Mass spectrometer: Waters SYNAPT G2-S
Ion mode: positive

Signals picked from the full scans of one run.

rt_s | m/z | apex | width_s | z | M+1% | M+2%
403 | 232.1320 | 1.3e4 | 21 | - | - | -
403 | 265.1394 | 6.1e3 | 17 | - | - | -
403 | 275.1986 | 6.1e3 | 25 | - | - | -
403 | 427.2269 | 4.6e3 | 21 | - | - | -
403 | 123.1165 | 4.4e3 | 51 | - | - | -
403 | 327.1572 | 4.4e3 | 37 | - | - | -
403 | 161.1318 | 3.2e3 | 30 | - | - | -
403 | 294.1681 | 3.2e3 | 35 | - | - | -
403 | 235.1669 | 3.1e3 | 30 | - | - | -
408 | 439.2267 | 5.0e4 | 17 | - | - | -
408 | 425.2111 | 4.4e4 | 17 | - | - | -
408 | 237.1470 | 3.6e4 | 14 | - | - | -
408 | 409.1807 | 9.7e3 | 30 | - | - | -
408 | 259.1293 | 6.4e3 | 17 | - | - | -
408 | 441.2066 | 3.9e3 | 25 | - | - | -
408 | 179.1422 | 3.3e3 | 21 | - | - | -
411 | 131.0856 | 3.3e3 | 51 | - | - | -
416 | 353.2276 | 1.4e5 | 12 | - | - | -
416 | 277.2142 | 9.3e3 | 21 | - | - | -
416 | 261.1082 | 8.8e3 | 21 | - | - | -
416 | 347.1819 | 4.2e3 | 33 | - | - | -
416 | 293.1695 | 3.4e3 | 42 | - | - | -
416 | 181.1217 | 3.3e3 | 30 | - | - | -
416 | 387.1740 | 3.2e3 | 33 | - | - | -
416 | 248.1257 | 2.9e3 | 25 | - | - | -
420 | 355.2607 | 2.3e4 | 17 | - | - | -
420 | 207.1351 | 7.4e3 | 17 | - | - | -
420 | 247.1298 | 6.0e3 | 30 | - | - | -
420 | 367.2069 | 5.7e3 | 21 | - | - | -
420 | 277.1398 | 4.9e3 | 42 | - | - | -
424 | 375.2113 | 6.5e3 | 21 | - | - | -
429 | 249.1452 | 1.6e4 | 26 | - | - | -
429 | 275.1238 | 7.4e3 | 17 | - | - | -
429 | 349.1964 | 4.9e3 | 60 | - | - | -
429 | 231.1359 | 3.9e3 | 30 | - | - | -
432 | 219.1347 | 2.0e5 | 17 | - | - | -
432 | 151.1115 | 3.5e4 | 22 | - | - | -
432 | 250.1767 | 2.7e4 | 14 | - | - | -
432 | 191.1061 | 2.3e4 | 22 | - | - | -
432 | 233.1506 | 1.2e4 | 17 | - | - | -
